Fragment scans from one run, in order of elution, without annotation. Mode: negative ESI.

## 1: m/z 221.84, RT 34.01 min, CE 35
Tall, 40-100%: 203.89, 178.01 | Medium, 10-40%: 203.24, 193.03, 176.09 | Short, 0-10%: 221.96, 161.26, 185.89, 177.09

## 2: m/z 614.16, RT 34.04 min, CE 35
Tall, 40-100%: 570.17, 595.27, 558.64, 568.42, 596.01, 559.89, 576.74, 526.67 | Medium, 10-40%: 471.43, 551.16, 541.99, 481.78 | Short, 0-10%: 597.49

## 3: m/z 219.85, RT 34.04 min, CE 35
Tall, 40-100%: 202.07, 201.18 | Short, 0-10%: 204.89, 176.16, 219.89, 202.83, 139.07, 157.38

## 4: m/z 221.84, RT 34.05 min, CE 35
Tall, 40-100%: 204.02, 203.37 | Medium, 10-40%: 177.69, 179.18 | Short, 0-10%: 195.11, 185.85, 176.22, 205.12

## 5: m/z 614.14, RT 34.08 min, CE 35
Tall, 40-100%: 530.78 | Medium, 10-40%: 528.89, 605.30, 568.42, 596.06, 547.97, 539.86, 577.97, 515.73 | Short, 0-10%: 569.97

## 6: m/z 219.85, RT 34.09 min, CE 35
Tall, 40-100%: 201.20, 201.96 | Short, 0-10%: 135.08, 219.80, 204.91, 183.26, 184.22, 181.85, 191.25, 184.87

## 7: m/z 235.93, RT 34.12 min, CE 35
Tall, 40-100%: 145.90 | Medium, 10-40%: 192.02, 191.25 | Short, 0-10%: 147.95, 217.03

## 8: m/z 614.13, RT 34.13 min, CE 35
Tall, 40-100%: 567.91, 545.72, 596.16, 606.27, 604.44, 340.27 | Medium, 10-40%: 569.96, 578.31, 537.54, 408.36, 525.00, 522.05, 577.53 | Short, 0-10%: 599.92

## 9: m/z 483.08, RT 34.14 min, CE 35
Tall, 40-100%: 461.57, 456.20, 418.79, 460.33, 466.02, 464.54 | Medium, 10-40%: 446.83, 387.25, 420.96, 339.19, 174.89, 408.85, 473.97, 437.19, 415.03, 439.17, 227.03, 396.95, 347.06, 321.85, 398.07, 465.18

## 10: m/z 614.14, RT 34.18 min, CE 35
Tall, 40-100%: 568.05, 604.22, 605.69, 595.96 | Medium, 10-40%: 596.85, 539.06, 591.29, 570.71, 524.76, 553.03 | Short, 0-10%: 606.34

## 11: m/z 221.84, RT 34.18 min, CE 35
Tall, 40-100%: 203.95 | Medium, 10-40%: 202.95, 178.00 | Short, 0-10%: 221.78, 206.92, 201.66, 166.28, 179.02, 185.28, 130.31, 95.22, 204.96

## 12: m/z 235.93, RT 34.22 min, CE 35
Tall, 40-100%: 145.86 | Medium, 10-40%: 191.85 | Short, 0-10%: 191.10, 147.86, 220.91, 189.98, 217.33

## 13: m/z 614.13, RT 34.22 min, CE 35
Tall, 40-100%: 595.94, 605.08 | Medium, 10-40%: 567.72, 569.58, 613.87, 530.80, 528.89, 568.34, 437.17, 596.90, 578.17 | Short, 0-10%: 551.96, 522.52, 525.20

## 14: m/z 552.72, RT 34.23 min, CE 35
Tall, 40-100%: 534.98, 513.93, 543.47 | Medium, 10-40%: 508.44, 414.86, 362.05, 520.80, 492.40, 509.20, 488.97, 468.56, 267.99, 506.61 | Short, 0-10%: 484.73

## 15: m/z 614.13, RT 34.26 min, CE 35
Tall, 40-100%: 591.39, 604.41, 567.90, 545.61, 586.24, 596.15, 528.70, 552.75 | Medium, 10-40%: 526.62, 437.22, 467.66, 552.10, 594.55

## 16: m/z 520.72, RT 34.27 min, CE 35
Tall, 40-100%: 516.43, 475.07 | Medium, 10-40%: 477.64, 503.25, 283.30, 385.09, 476.54, 430.78, 236.13, 492.26, 444.64, 497.32 | Short, 0-10%: 501.95

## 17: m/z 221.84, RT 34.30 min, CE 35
Tall, 40-100%: 203.99 | Medium, 10-40%: 203.16, 178.18, 150.05 | Short, 0-10%: 221.89, 176.99, 176.11, 185.98, 205.44

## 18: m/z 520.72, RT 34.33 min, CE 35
Tall, 40-100%: 474.52 | Medium, 10-40%: 476.16, 393.03, 503.07, 355.83, 446.83, 520.76, 511.50 | Short, 0-10%: 372.07, 476.77, 378.60, 435.76, 433.35, 457.74

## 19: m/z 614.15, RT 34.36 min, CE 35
Tall, 40-100%: 429.27, 589.43, 550.80, 592.23, 596.01, 526.69, 569.88, 570.78 | Medium, 10-40%: 568.52, 597.75, 596.79, 316.08, 585.42, 598.57, 521.75, 613.93

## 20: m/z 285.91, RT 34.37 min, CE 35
Tall, 40-100%: 239.99 | Medium, 10-40%: 268.30, 267.27, 258.03 | Short, 0-10%: 228.70, 276.60, 242.05, 241.08

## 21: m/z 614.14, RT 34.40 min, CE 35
Tall, 40-100%: 595.80 | Medium, 10-40%: 569.01, 550.87, 605.38, 549.90, 527.07, 313.84, 599.78 | Short, 0-10%: 524.06, 606.23, 593.70, 567.33, 613.93

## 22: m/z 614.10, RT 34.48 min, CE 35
Tall, 40-100%: 590.72, 595.96, 561.48 | Medium, 10-40%: 576.59, 568.73, 452.24 | Short, 0-10%: 428.95, 518.43, 530.09, 560.02, 593.95

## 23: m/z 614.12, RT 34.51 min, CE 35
Tall, 40-100%: 596.06, 569.89, 596.84 | Medium, 10-40%: 517.74, 509.18, 525.75, 548.74, 604.59, 579.90, 577.72, 591.83, 584.19

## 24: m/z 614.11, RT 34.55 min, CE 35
Tall, 40-100%: 577.07, 596.43, 567.58, 570.51, 605.00, 583.96, 586.24 | Medium, 10-40%: 526.63, 533.10, 525.75, 470.30, 599.81, 587.54, 519.41, 515.72, 541.46 | Short, 0-10%: 530.26, 311.60, 593.94, 577.68

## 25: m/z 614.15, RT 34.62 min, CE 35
Tall, 40-100%: 550.92, 606.25, 556.59, 568.06, 589.40, 552.72, 583.43, 571.06 | Medium, 10-40%: 596.98, 531.33, 604.91, 243.19, 570.29, 599.67, 567.38, 595.74

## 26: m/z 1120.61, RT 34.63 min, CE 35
Tall, 40-100%: 477.01 | Medium, 10-40%: 744.34

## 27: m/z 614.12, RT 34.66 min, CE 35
Tall, 40-100%: 595.78, 578.07, 606.24 | Medium, 10-40%: 568.16, 551.90, 519.00, 586.85, 540.08, 547.09, 569.84 | Short, 0-10%: 467.42, 564.96, 567.25

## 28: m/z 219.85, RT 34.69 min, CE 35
Tall, 40-100%: 201.96, 201.05 | Medium, 10-40%: 175.51, 204.84 | Short, 0-10%: 219.83, 203.06

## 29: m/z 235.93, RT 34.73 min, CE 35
Tall, 40-100%: 145.92 | Medium, 10-40%: 191.91 | Short, 0-10%: 191.19, 217.02, 101.74, 218.14

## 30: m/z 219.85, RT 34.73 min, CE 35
Tall, 40-100%: 201.89, 201.21 | Medium, 10-40%: 219.88, 175.43, 204.80 | Short, 0-10%: 202.96, 173.82, 214.91, 183.96, 133.32, 204.02

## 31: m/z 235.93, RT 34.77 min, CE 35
Tall, 40-100%: 145.91 | Medium, 10-40%: 191.73 | Short, 0-10%: 218.12

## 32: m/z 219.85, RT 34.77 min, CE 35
Tall, 40-100%: 201.17, 201.92 | Medium, 10-40%: 204.96 | Short, 0-10%: 175.11, 184.05, 176.01, 192.72, 131.14, 83.11

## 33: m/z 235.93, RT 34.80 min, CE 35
Tall, 40-100%: 145.85 | Medium, 10-40%: 191.85 | Short, 0-10%: 190.95, 101.87, 218.08

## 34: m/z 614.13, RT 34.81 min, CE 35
Tall, 40-100%: 570.49, 597.11, 308.26, 528.91, 586.00, 595.90 | Medium, 10-40%: 554.93, 604.62, 614.06, 563.92, 568.27, 578.36

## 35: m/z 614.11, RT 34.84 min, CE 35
Tall, 40-100%: 605.73, 598.59, 567.88, 590.31 | Medium, 10-40%: 595.83, 521.70, 552.98, 568.99, 613.76, 551.34, 578.20 | Short, 0-10%: 518.17, 470.77, 541.10

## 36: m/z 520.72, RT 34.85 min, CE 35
Tall, 40-100%: 458.91, 506.69, 502.86 | Medium, 10-40%: 476.89, 475.00, 483.64, 470.30 | Short, 0-10%: 430.94, 498.04, 511.53, 452.25

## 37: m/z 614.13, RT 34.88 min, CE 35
Tall, 40-100%: 613.93, 584.07, 599.43 | Medium, 10-40%: 585.42, 485.78, 545.98, 568.05, 547.02, 556.00, 549.88, 605.82, 517.69, 596.08

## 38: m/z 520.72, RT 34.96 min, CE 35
Tall, 40-100%: 482.98, 511.84, 393.08, 474.84, 502.33, 479.13, 318.58, 502.97, 474.11 | Medium, 10-40%: 436.84, 423.95, 461.48, 453.03, 520.83, 433.22, 210.12

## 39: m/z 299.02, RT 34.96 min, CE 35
Tall, 40-100%: 253.00 | Short, 0-10%: 280.59, 226.88, 255.05, 235.58, 165.20, 136.87

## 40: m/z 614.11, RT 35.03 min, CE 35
Tall, 40-100%: 590.56, 592.99 | Medium, 10-40%: 546.94, 595.84, 568.11, 597.14, 567.10, 569.29, 605.13, 524.11 | Short, 0-10%: 551.02, 296.37, 559.00, 585.51, 569.93, 614.25

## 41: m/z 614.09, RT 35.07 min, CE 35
Tall, 40-100%: 567.77, 569.15 | Medium, 10-40%: 528.09, 519.97, 523.89, 594.17 | Short, 0-10%: 507.87, 552.91, 570.41, 598.83, 517.79, 594.99

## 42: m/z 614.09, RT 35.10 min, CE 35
Tall, 40-100%: 536.36, 569.84, 567.69, 505.15, 528.11, 596.30, 605.41, 465.32, 494.03 | Medium, 10-40%: 575.97, 539.87, 429.18, 301.33 | Short, 0-10%: 552.80, 543.95

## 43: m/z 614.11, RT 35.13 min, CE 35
Tall, 40-100%: 583.89, 518.14, 474.31 | Medium, 10-40%: 471.04, 599.07, 569.35, 595.19, 549.99, 578.05, 557.72, 570.29, 564.52, 553.01, 595.88

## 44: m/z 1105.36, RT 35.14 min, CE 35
Tall, 40-100%: 1105.52, 1087.39, 1086.21

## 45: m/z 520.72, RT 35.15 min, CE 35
Tall, 40-100%: 474.78, 490.48, 476.98 | Medium, 10-40%: 510.50, 511.30, 466.55, 499.03, 520.58 | Short, 0-10%: 469.57

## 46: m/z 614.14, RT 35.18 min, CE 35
Tall, 40-100%: 604.52, 596.16, 529.85 | Medium, 10-40%: 597.03, 526.17, 591.24, 484.36, 605.15, 570.16, 530.73, 567.73, 614.19, 199.08 | Short, 0-10%: 529.02, 569.15, 533.74, 577.90

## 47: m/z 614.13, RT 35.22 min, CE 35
Tall, 40-100%: 613.77, 581.52, 401.34, 606.46, 567.81 | Medium, 10-40%: 355.21, 478.10, 545.69 | Short, 0-10%: 596.87

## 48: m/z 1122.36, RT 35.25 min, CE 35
Tall, 40-100%: 1040.88, 919.42 | Medium, 10-40%: 1042.52

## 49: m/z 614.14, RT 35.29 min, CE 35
Tall, 40-100%: 595.33, 567.92, 596.06, 590.91, 489.62, 547.73 | Medium, 10-40%: 506.81, 614.10, 505.02, 606.24, 596.98, 528.59, 568.64, 578.16, 549.88

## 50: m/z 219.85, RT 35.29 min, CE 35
Tall, 40-100%: 201.22, 201.90 | Medium, 10-40%: 175.83 | Short, 0-10%: 174.08, 204.78, 174.99, 219.92, 186.95, 203.07

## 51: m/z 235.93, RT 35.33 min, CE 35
Tall, 40-100%: 145.81 | Medium, 10-40%: 191.89 | Short, 0-10%: 217.30, 218.09

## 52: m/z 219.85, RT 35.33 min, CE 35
Tall, 40-100%: 201.22, 201.95 | Short, 0-10%: 145.15, 183.98, 219.71, 172.88, 205.08, 203.06, 158.15, 156.90, 176.76, 174.01, 175.18

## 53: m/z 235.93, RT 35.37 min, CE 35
Tall, 40-100%: 145.93 | Medium, 10-40%: 191.89 | Short, 0-10%: 102.01, 191.12, 217.43, 220.74

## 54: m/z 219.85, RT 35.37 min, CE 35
Tall, 40-100%: 201.09, 201.90 | Medium, 10-40%: 175.98, 203.15, 219.79 | Short, 0-10%: 150.94, 83.06, 146.02, 204.87, 191.73, 172.91

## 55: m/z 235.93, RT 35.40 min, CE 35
Tall, 40-100%: 145.93 | Medium, 10-40%: 191.72 | Short, 0-10%: 217.16, 101.91

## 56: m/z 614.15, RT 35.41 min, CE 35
Tall, 40-100%: 595.82, 605.36, 545.65 | Medium, 10-40%: 582.00, 440.04, 593.88, 526.51, 596.74, 611.17, 606.78 | Short, 0-10%: 577.66

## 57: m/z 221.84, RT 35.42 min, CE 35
Tall, 40-100%: 203.64, 177.97 | Medium, 10-40%: 175.94 | Short, 0-10%: 222.17, 204.37, 192.90, 149.78

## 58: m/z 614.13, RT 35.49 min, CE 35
Tall, 40-100%: 510.86, 597.47, 578.03, 517.13 | Medium, 10-40%: 570.23, 591.61, 329.79, 596.01, 578.71, 549.66, 614.47, 571.11, 569.62, 586.98 | Short, 0-10%: 371.13, 568.08

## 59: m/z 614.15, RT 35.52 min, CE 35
Tall, 40-100%: 567.93, 595.88, 546.58, 570.87, 523.79, 568.82 | Medium, 10-40%: 529.91, 572.10, 520.73, 578.64 | Short, 0-10%: 569.47

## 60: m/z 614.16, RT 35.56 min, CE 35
Tall, 40-100%: 606.52, 592.09, 570.39 | Medium, 10-40%: 568.65, 595.86, 533.64, 571.18, 456.47

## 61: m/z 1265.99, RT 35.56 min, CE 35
Tall, 40-100%: 1106.06, 1265.66 | Medium, 10-40%: 1212.39

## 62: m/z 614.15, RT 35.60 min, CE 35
Tall, 40-100%: 599.80, 606.06, 591.30, 530.12 | Medium, 10-40%: 545.90, 567.87, 581.93, 595.83, 571.01, 578.11, 423.93 | Short, 0-10%: 539.85, 208.97

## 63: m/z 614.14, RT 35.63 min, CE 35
Tall, 40-100%: 595.91, 567.92, 570.19, 356.42 | Medium, 10-40%: 570.94, 577.70, 584.42, 568.58, 596.74, 529.94, 569.52, 518.09 | Short, 0-10%: 502.82

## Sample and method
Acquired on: LTQ-FT (Thermo Fisher Scientific)
Sample: a blank or control run
Study: LC-MS analysis of parsley
